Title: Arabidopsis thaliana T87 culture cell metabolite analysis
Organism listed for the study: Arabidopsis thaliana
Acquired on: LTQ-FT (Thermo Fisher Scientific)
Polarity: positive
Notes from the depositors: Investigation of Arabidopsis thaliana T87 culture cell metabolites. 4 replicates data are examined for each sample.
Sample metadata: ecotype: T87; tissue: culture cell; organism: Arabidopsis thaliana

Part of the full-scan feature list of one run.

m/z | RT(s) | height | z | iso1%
1293.694 | 1715 | 3.2e4 | - | -
271.188 | 1715 | 2.7e4 | - | -
989.823 | 1715 | 2.6e4 | - | -
1054.130 | 1715 | 2.5e4 | - | -
1056.444 | 1715 | 1.4e4 | - | -
935.950 | 1716 | 3.0e4 | 1 | 43
989.592 | 1717 | 3.6e4 | - | -
1121.404 | 1717 | 3.4e4 | - | -
1201.364 | 1718 | 3.7e4 | - | -
1201.435 | 1718 | 2.8e4 | - | -
1204.436 | 1718 | 2.0e4 | - | -
1204.151 | 1719 | 2.0e4 | - | -
647.272 | 1719 | 1.3e4 | - | -
991.123 | 1719 | 1.1e4 | - | -
992.180 | 1720 | 2.7e4 | - | -
1121.269 | 1720 | 2.4e4 | - | -
1124.003 | 1720 | 2.1e4 | - | -
1123.803 | 1720 | 2.0e4 | - | -
1123.940 | 1721 | 2.5e4 | - | -
1293.388 | 1721 | 1.7e4 | - | -
775.319 | 1722 | 1.8e4 | - | -
1201.503 | 1723 | 2.2e4 | - | -
1052.194 | 1723 | 1.6e4 | - | -
992.003 | 1723 | 2.6e4 | - | -
1125.338 | 1724 | 2.1e4 | - | -
1124.073 | 1725 | 3.3e4 | - | -
1204.080 | 1725 | 2.6e4 | - | -
989.711 | 1728 | 4.3e4 | - | -
1204.218 | 1728 | 2.9e4 | - | -
1200.503 | 1729 | 3.7e4 | - | -
249.206 | 1729 | 3.6e4 | - | -
933.391 | 1730 | 4.4e4 | - | -
1122.539 | 1730 | 3.6e4 | - | -
990.828 | 1731 | 4.3e4 | - | -
524.627 | 1731 | 3.1e4 | - | -
524.596 | 1732 | 3.0e4 | - | -
1398.338 | 1734 | 4.4e4 | 3 | 225
883.795 | 1734 | 4.3e4 | - | -
1200.647 | 1736 | 3.7e4 | - | -
933.728 | 1736 | 3.4e4 | - | -
